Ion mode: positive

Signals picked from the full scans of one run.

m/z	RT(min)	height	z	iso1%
142.959	0.10	3.7e1	-	-
385.839	0.11	4.7e1	-	-
149.937	0.12	5.4e1	-	-
147.941	0.15	8.0e1	-	-
382.843	0.15	6.5e1	-	-
383.840	0.15	5.4e1	-	-
385.845	0.17	5.1e1	-	-
381.837	0.20	4.1e1	-	-
100.964	0.21	4.1e1	-	-
185.986	0.26	4.4e1	-	-
385.838	0.26	3.7e1	-	-
379.837	0.29	4.2e1	-	-
300.864	0.30	4.1e1	-	-
382.837	0.33	5.9e1	-	-
185.989	0.34	4.0e1	-	-
384.844	0.36	5.5e1	-	-
177.054	0.37	3.7e1	-	-
385.845	0.41	4.4e1	-	-
385.839	0.42	5.0e1	-	-
178.991	0.43	3.9e1	-	-
487.733	0.43	3.6e1	-	-
142.993	0.45	9.7e1	-	-
223.066	0.45	3.8e1	-	-
380.841	0.46	6.2e1	-	-
142.960	0.46	4.9e1	-	-
185.990	0.52	4.0e1	-	-
188.979	0.52	4.1e1	-	-
103.966	0.53	3.9e1	-	-
142.991	0.56	9.5e1	-	-
383.842	0.56	5.6e1	-	-
185.988	0.57	4.3e1	-	-
281.053	0.58	5.6e1	-	-
103.964	0.59	3.8e1	-	-
146.957	0.59	3.7e1	-	-
382.842	0.61	5.8e1	-	-
116.952	0.61	5.2e1	-	-
386.840	0.61	4.5e1	-	-
341.818	0.63	4.8e1	-	-
144.962	0.63	4.2e1	-	-
384.844	0.64	5.6e1	-	-
223.063	0.64	4.4e1	-	-
149.939	0.65	5.7e1	-	-
257.937	0.68	8.6e1	-	-
255.939	0.68	6.7e1	-	-
244.007	0.70	1.1e2	-	-
147.935	0.70	4.3e1	-	-
416.883	0.71	1.4e2	-	-
657.852	0.71	1.1e2	-	-
415.874	0.71	1.0e2	-	-
170.068	0.71	9.0e1	-	-
605.855	0.71	8.1e1	-	-
728.816	0.71	7.7e1	1	67
684.824	0.71	6.8e1	-	-
484.875	0.71	6.1e1	-	-
412.917	0.71	5.9e1	-	-
512.887	0.72	1.9e2	1	54
129.034	0.72	1.8e2	-	-
241.998	0.72	1.8e2	-	-
644.851	0.72	1.7e2	1	53
670.839	0.72	1.6e2	-	-
686.827	0.72	1.4e2	1	57
540.882	0.72	1.4e2	-	-
385.924	0.72	1.3e2	-	-
628.865	0.72	1.2e2	-	-
428.898	0.72	1.2e2	-	-
216.951	0.72	1.1e2	-	-
606.858	0.72	1.0e2	-	-
627.864	0.72	9.2e1	-	-
413.871	0.72	9.2e1	-	-
468.888	0.72	9.1e1	-	-
284.925	0.72	8.7e1	-	-
604.854	0.72	8.6e1	-	-
498.906	0.72	8.4e1	-	-
607.862	0.72	7.9e1	-	-
110.463	0.72	7.8e1	-	-
110.549	0.72	7.6e1	-	-
646.837	0.72	7.6e1	1	58
496.906	0.72	7.4e1	-	-
410.925	0.72	7.4e1	-	-
613.876	0.72	7.2e1	-	-
902.790	0.72	7.2e1	-	-
543.877	0.72	7.1e1	-	-
526.899	0.72	6.9e1	-	-
714.828	0.72	6.8e1	-	-
759.820	0.72	5.9e1	-	-
744.819	0.72	5.7e1	-	-
814.805	0.72	5.7e1	-	-
746.808	0.72	5.6e1	-	-
845.795	0.72	5.5e1	-	-
818.797	0.72	5.5e1	-	-
525.902	0.72	5.4e1	-	-
531.856	0.72	5.4e1	-	-
499.905	0.72	5.2e1	-	-
752.818	0.72	5.1e1	-	-
743.827	0.72	5.1e1	-	-
113.014	0.72	5.1e1	-	-
699.820	0.72	4.9e1	-	-
271.943	0.72	4.9e1	-	-
602.852	0.72	4.8e1	-	-
888.783	0.72	4.8e1	-	-
842.791	0.72	4.8e1	-	-
856.780	0.72	4.7e1	-	-
859.779	0.72	4.6e1	-	-
387.917	0.72	4.6e1	-	-
115.991	0.72	4.5e1	-	-
156.015	0.72	4.3e1	-	-
111.271	0.72	4.2e1	-	-
116.988	0.72	4.1e1	-	-
929.771	0.72	4.0e1	-	-
243.014	0.73	1.8e2	-	-
655.863	0.73	1.5e2	-	-
528.867	0.73	1.5e2	1	54
672.835	0.73	1.5e2	-	-
110.980	0.73	1.4e2	-	-
239.967	0.73	1.3e2	-	-
444.874	0.73	1.3e2	-	-
270.945	0.73	1.3e2	-	-
584.893	0.73	1.1e2	-	-
542.879	0.73	1.1e2	-	-
612.881	0.73	1.0e2	-	-
427.901	0.73	1.0e2	-	-
583.887	0.73	9.8e1	-	-
541.881	0.73	9.3e1	-	-
269.950	0.73	9.2e1	-	-
598.862	0.73	9.1e1	-	-
296.940	0.73	8.6e1	-	-
588.822	0.73	8.4e1	-	-
610.877	0.73	8.1e1	-	-
344.873	0.73	7.7e1	-	-
673.831	0.73	7.7e1	-	-
900.794	0.73	7.6e1	-	-
585.886	0.73	7.5e1	-	-
674.824	0.73	7.4e1	-	-
330.906	0.73	7.2e1	-	-
516.872	0.73	7.2e1	-	-
152.038	0.73	7.2e1	-	-
898.789	0.73	6.9e1	-	-
784.817	0.73	6.8e1	-	-
560.849	0.73	6.6e1	-	-
467.877	0.73	6.2e1	-	-
816.792	0.73	6.2e1	-	-
153.035	0.73	6.0e1	-	-
872.798	0.73	5.8e1	-	-
554.874	0.73	5.8e1	-	-
552.865	0.73	5.3e1	-	-
885.800	0.73	5.2e1	-	-
775.798	0.73	5.1e1	-	-
617.847	0.73	5.0e1	-	-
930.769	0.73	4.8e1	-	-
883.789	0.73	4.6e1	-	-
734.816	0.73	4.5e1	-	-
263.933	0.73	4.5e1	-	-
650.829	0.73	4.5e1	-	-
789.798	0.73	4.5e1	-	-
769.821	0.73	4.4e1	-	-
778.798	0.73	4.3e1	-	-
832.788	0.73	4.3e1	-	-
130.970	0.73	4.1e1	-	-
764.796	0.73	3.9e1	-	-
654.863	0.74	1.9e2	-	-
414.883	0.74	1.8e2	-	-
658.841	0.74	1.3e2	1	59
402.904	0.74	1.3e2	-	-
600.865	0.74	9.6e1	-	-
660.826	0.74	8.2e1	-	-
544.850	0.74	8.2e1	-	-
772.807	0.74	7.9e1	-	-
466.877	0.74	7.5e1	-	-
601.866	0.74	6.5e1	-	-
524.896	0.74	6.5e1	-	-
802.795	0.74	6.4e1	-	-
786.803	0.74	6.1e1	-	-
418.886	0.74	5.4e1	-	-
590.834	0.74	5.2e1	-	-
502.865	0.74	5.0e1	-	-
485.883	0.74	4.3e1	-	-
482.850	0.74	3.7e1	-	-
572.837	0.74	1.8e2	1	44
114.105	0.74	1.5e2	-	-
100.026	0.74	5.7e1	-	-
870.786	0.74	5.3e1	-	-
667.832	0.74	4.2e1	-	-
338.844	0.77	1.9e2	-	-
420.807	0.78	1.2e2	-	-
784.608	0.80	1.6e2	-	-
616.680	0.80	1.6e2	-	-
462.771	0.80	1.3e2	-	-
322.972	0.82	1.0e2	-	-
141.914	0.83	1.2e2	-	-
713.741	0.83	1.0e2	-	-
1051.623	0.83	7.6e1	-	-
511.830	0.83	7.4e1	-	-
1014.638	0.83	7.2e1	-	-
550.775	0.83	6.5e1	-	-
270.201	0.84	1.4e2	-	-
313.798	0.84	9.4e1	-	-
867.657	0.84	8.2e1	-	-
184.074	0.85	1.9e2	-	-
104.760	0.85	1.8e2	-	-
414.750	0.85	1.7e2	-	-
104.845	0.85	1.6e2	-	-
757.740	0.85	1.3e2	-	-
120.066	0.85	1.3e2	-	-
131.056	0.85	1.1e2	-	-
223.974	0.85	7.8e1	-	-
353.924	0.85	1.6e2	-	-
215.018	0.85	1.6e2	-	-
102.055	0.85	1.4e2	-	-
454.875	0.85	1.3e2	-	-
214.059	0.85	9.0e1	-	-
209.963	0.85	6.7e1	-	-
254.971	0.85	6.1e1	-	-
221.025	0.86	6.3e1	-	-
214.844	0.86	5.6e1	-	-
116.035	0.86	4.5e1	-	-
285.009	0.86	3.7e1	-	-
555.830	0.87	9.7e1	-	-
174.894	0.88	7.8e1	-	-
275.846	0.88	5.0e1	-	-
297.081	0.89	5.2e1	-	-
302.026	0.90	1.5e2	-	-
297.085	0.90	5.8e1	-	-
265.015	0.91	1.5e2	-	-
264.021	0.91	1.2e2	-	-
517.966	0.91	1.8e2	-	-
991.993	0.91	1.6e2	-	-
649.898	0.91	1.4e2	-	-
858.077	0.91	1.3e2	-	-
723.203	0.91	9.8e1	-	-
247.047	0.91	8.3e1	-	-
304.150	0.91	8.0e1	-	-
127.040	0.91	6.8e1	-	-
974.968	0.92	1.8e2	-	-
622.083	0.92	1.7e2	-	-
497.995	0.92	1.4e2	-	-
623.074	0.92	1.2e2	1	55
527.986	0.92	1.1e2	-	-
1463.995	0.92	1.0e2	-	-
857.078	0.92	1.0e2	-	-
608.069	0.92	1.0e2	1	63
976.961	0.92	9.3e1	-	-
489.193	0.92	9.3e1	-	-
448.170	0.92	7.8e1	-	-
719.098	0.92	7.7e1	-	-
490.024	0.92	7.4e1	-	-
1032.113	0.92	5.0e1	-	-
727.977	0.92	3.9e1	-	-
475.174	0.93	1.7e2	-	-
346.050	0.93	1.6e2	-	-
871.064	0.93	1.5e2	1	40
685.157	0.93	1.4e2	-	-
491.163	0.93	1.1e2	-	-
499.112	0.93	9.8e1	-	-
567.132	0.93	9.5e1	-	-
131.053	0.93	7.4e1	-	-
1410.068	0.93	6.9e1	-	-
249.040	0.93	6.8e1	-	-
1293.119	0.93	4.7e1	-	-
410.070	0.94	1.4e2	-	-
683.149	0.94	1.3e2	-	-
921.029	0.94	9.7e1	-	-
769.091	0.94	8.1e1	-	-
189.039	0.94	8.1e1	-	-
1413.074	0.94	5.4e1	-	-
647.168	0.94	5.2e1	-	-
519.179	0.94	4.5e1	-	-
130.086	0.95	1.8e2	-	-
234.001	0.95	1.5e2	-	-
134.047	0.95	1.3e2	-	-
747.139	0.95	1.2e2	-	-
179.049	0.95	1.2e2	-	-
477.172	0.95	6.3e1	-	-
210.061	0.95	5.8e1	-	-
1060.105	0.95	5.6e1	-	-
141.018	0.95	5.3e1	-	-
377.046	0.95	3.9e1	-	-
143.034	0.95	3.7e1	-	-
177.049	0.96	1.3e2	-	-
495.970	0.96	8.2e1	-	-
157.015	0.96	5.7e1	-	-
746.144	0.96	1.4e2	-	-
899.064	0.96	1.1e2	-	-
613.156	0.96	9.4e1	-	-
741.202	0.96	6.0e1	-	-
614.125	0.97	1.7e2	-	-
915.055	0.97	1.4e2	1	36
820.113	0.97	1.1e2	-	-
921.020	0.97	8.7e1	-	-
955.977	0.97	8.4e1	-	-
646.167	0.97	8.2e1	-	-
361.092	0.97	7.5e1	-	-
474.172	0.97	7.2e1	-	-
788.133	0.97	6.8e1	-	-
1066.086	0.97	6.7e1	-	-
1050.207	0.97	5.8e1	-	-
623.066	0.97	5.1e1	-	-
940.981	0.97	4.7e1	-	-
922.035	0.97	4.4e1	-	-
534.159	0.97	4.1e1	-	-
178.040	0.97	3.9e1	-	-
132.049	0.98	1.6e2	-	-
681.142	0.98	1.6e2	-	-
936.039	0.98	1.5e2	-	-
182.031	0.98	1.5e2	-	-
325.082	0.98	1.4e2	-	-
664.119	0.98	1.4e2	-	-
967.257	0.98	1.3e2	1	43
914.057	0.98	1.3e2	-	-
462.182	0.98	1.2e2	-	-
754.267	0.98	1.2e2	-	-
128.054	0.98	1.1e2	-	-
1101.164	0.98	1.1e2	-	-
541.118	0.98	9.8e1	-	-
458.186	0.98	9.5e1	-	-
527.103	0.98	9.3e1	-	-
897.084	0.98	9.0e1	-	-
499.963	0.98	8.8e1	-	-
958.986	0.98	8.7e1	-	-
1064.074	0.98	8.4e1	-	-
599.127	0.98	8.4e1	-	-
928.027	0.98	8.2e1	1	87
482.104	0.98	8.0e1	-	-
875.106	0.98	7.9e1	-	-
332.136	0.98	7.8e1	-	-
276.004	0.98	7.7e1	-	-
348.069	0.98	7.7e1	-	-
601.184	0.98	7.5e1	-	-
851.068	0.98	7.1e1	-	-
1390.070	0.98	7.1e1	1	81
340.086	0.98	6.6e1	-	-
118.033	0.98	6.4e1	-	-
1046.124	0.98	6.2e1	-	-
640.083	0.98	6.1e1	-	-
1071.312	0.98	6.1e1	-	-
559.116	0.98	5.8e1	-	-
1063.075	0.98	5.4e1	-	-
1372.109	0.98	5.1e1	1	68
781.135	0.98	5.1e1	-	-
400.050	0.98	5.0e1	-	-
675.086	0.98	4.7e1	-	-
924.017	0.98	4.3e1	-	-
638.051	0.98	4.2e1	-	-
460.028	0.99	1.6e2	-	-
933.030	0.99	1.4e2	-	-
819.109	0.99	1.2e2	-	-
487.178	0.99	7.7e1	-	-
917.025	0.99	7.2e1	-	-
969.268	0.99	6.4e1	-	-
853.066	0.99	6.3e1	-	-
558.113	0.99	6.1e1	-	-
919.025	0.99	5.6e1	-	-
864.157	0.99	5.0e1	-	-
544.104	0.99	4.7e1	-	-
1358.096	0.99	4.6e1	-	-
966.990	1.00	1.7e2	1	46
1078.092	1.00	9.4e1	1	59
842.079	1.00	5.1e1	-	-
806.146	1.00	4.4e1	-	-
410.065	1.00	4.1e1	-	-
956.968	1.01	1.8e2	-	-
822.087	1.01	1.0e2	1	54
957.986	1.01	6.9e1	-	-
704.045	1.02	9.5e1	-	-
497.985	1.02	8.5e1	-	-
686.014	1.02	1.4e2	1	31
230.991	1.02	1.3e2	-	-
700.028	1.02	1.2e2	-	-
674.033	1.02	8.2e1	-	-
682.990	1.02	7.2e1	-	-
594.075	1.02	7.1e1	-	-
732.043	1.02	6.1e1	-	-
706.026	1.02	5.8e1	-	-
139.005	1.02	4.5e1	-	-
690.019	1.02	4.3e1	-	-
467.980	1.02	3.6e1	-	-
491.976	1.03	1.3e2	1	44
593.072	1.03	1.0e2	-	-
718.030	1.03	1.0e2	-	-
702.029	1.03	9.1e1	-	-
129.020	1.03	8.5e1	-	-
589.069	1.03	6.8e1	-	-
184.021	1.03	5.0e1	-	-
238.034	1.03	4.1e1	-	-
725.969	1.03	3.8e1	-	-
475.181	1.04	5.6e1	-	-
265.017	1.04	4.9e1	-	-
497.002	1.05	9.0e1	-	-
429.017	1.05	8.5e1	-	-
289.982	1.05	6.7e1	-	-
628.003	1.05	6.1e1	-	-
414.017	1.05	5.4e1	-	-
479.965	1.05	4.8e1	-	-
454.998	1.06	1.5e2	-	-
230.989	1.06	1.2e2	-	-
456.992	1.06	7.3e1	-	-
304.151	1.06	7.1e1	-	-
150.061	1.06	4.4e1	-	-
462.027	1.07	7.9e1	-	-
473.004	1.07	6.2e1	-	-
431.009	1.07	4.4e1	-	-
